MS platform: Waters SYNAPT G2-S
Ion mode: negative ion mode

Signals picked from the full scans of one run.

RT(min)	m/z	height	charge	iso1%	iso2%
5.49	681.1616	8.4e5	-	-	-
5.49	359.1309	6.9e5	-	-	-
5.53	549.1570	2.6e7	1	28	-
5.53	404.1898	1.7e7	1	20	-
5.53	299.0754	2.0e6	1	18	-
5.53	571.1382	1.7e6	1	32	-
5.53	293.0139	1.7e6	1	14	-
5.53	293.1052	1.7e6	-	-	-
5.53	383.0447	9.0e5	-	-	-
5.53	477.1374	6.4e5	-	-	-
5.56	203.0007	2.2e7	1	9	6
5.56	447.1525	2.1e6	-	-	-
5.56	123.0444	1.5e6	1	9	-
5.56	545.1163	7.1e5	-	-	-
5.59	348.0851	4.0e7	1	21	8
5.59	551.1457	2.2e7	1	25	-
5.59	593.0824	1.4e7	-	-	-
5.59	595.0760	2.5e6	-	-	-
5.59	172.0969	2.0e6	-	-	-
5.59	708.1220	1.9e6	-	-	-
5.59	314.0983	1.5e6	1	19	-
5.59	485.1085	1.2e6	-	-	-
5.59	370.0669	9.9e5	-	-	-
5.59	339.0027	8.7e5	-	-	-
5.59	402.0028	8.2e5	-	-	-
5.59	209.0835	6.9e5	-	-	-
5.59	573.1277	6.2e5	-	-	-
5.64	439.0680	2.6e6	-	-	-
5.64	193.0348	1.3e6	-	-	-
5.64	182.0812	9.1e5	-	-	-
5.67	383.0776	4.9e6	-	-	-
5.67	214.1073	2.5e6	-	-	-
5.67	347.1321	2.4e6	-	-	-
5.67	311.0611	9.7e5	-	-	-
5.71	170.0817	6.6e6	-	-	-
5.71	317.1223	6.4e6	-	-	-
5.71	355.0466	2.5e6	-	-	-
5.71	189.0754	2.0e6	-	-	-
5.71	326.0134	1.9e6	1	16	-
5.71	228.1224	1.3e6	-	-	-
